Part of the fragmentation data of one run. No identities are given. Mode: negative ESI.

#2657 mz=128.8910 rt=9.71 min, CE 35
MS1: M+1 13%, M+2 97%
mz, RelativeIntensity
128.8911, 1000
129.0449, 5
129.0909, 14

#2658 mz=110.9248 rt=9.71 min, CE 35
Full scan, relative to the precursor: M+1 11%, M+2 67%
mz, RelativeIntensity
52.9334, 11
68.0129, 19
69.0249, 11
84.9059, 10
110.9248, 1000

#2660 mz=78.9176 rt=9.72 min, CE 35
mz, RelativeIntensity
78.9176, 1000

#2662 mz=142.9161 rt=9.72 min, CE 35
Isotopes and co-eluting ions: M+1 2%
mz, RelativeIntensity
60.0364, 176
67.0382, 239
72.9577, 175
72.9624, 169
72.9936, 217
76.9902, 413
80.9157, 1000

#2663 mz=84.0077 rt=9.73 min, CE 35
mz, RelativeIntensity
54.3916, 733
55.8749, 900
56.2086, 783
61.8715, 954
66.8061, 764
69.8206, 1000
69.8229, 720
72.8457, 727
72.8697, 962
72.8916, 844
76.1669, 926

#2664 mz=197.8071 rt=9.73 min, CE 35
mz, RelativeIntensity
160.8412, 374
162.8382, 1000
197.8074, 670

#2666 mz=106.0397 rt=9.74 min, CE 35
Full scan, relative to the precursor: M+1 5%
mz, RelativeIntensity
59.9953, 24
64.0180, 105
65.0133, 151
79.0289, 8
106.0398, 1000

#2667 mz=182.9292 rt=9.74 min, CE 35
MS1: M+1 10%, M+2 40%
mz, RelativeIntensity
61.9871, 1000
78.9176, 89
80.9156, 91
182.9294, 489

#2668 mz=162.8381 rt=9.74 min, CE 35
mz, RelativeIntensity
80.9157, 60
121.0509, 19
136.0506, 5
162.8383, 1000

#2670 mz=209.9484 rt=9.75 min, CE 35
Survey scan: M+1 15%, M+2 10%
mz, RelativeIntensity
61.9871, 1000
80.9156, 36
141.0006, 50
156.0115, 35
209.9487, 470

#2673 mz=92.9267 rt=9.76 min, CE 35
mz, RelativeIntensity
59.0439, 14
65.0133, 108
65.9973, 40
73.0103, 116
74.9564, 15
74.9895, 48
92.9268, 1000

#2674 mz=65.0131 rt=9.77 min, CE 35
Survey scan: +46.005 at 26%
mz, RelativeIntensity
62.0428, 6
65.0133, 1000

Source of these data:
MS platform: Q Exactive
Latitude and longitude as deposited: 48.15 N, 123.01 W
Time: 0 hours
Material: marine particulate matter on filter
Setting: Puget Sound seawater, 8 m depth, summer
Method: HILIC negative mode DDA
Treatment: unamended control (no labelled homarine)
Project: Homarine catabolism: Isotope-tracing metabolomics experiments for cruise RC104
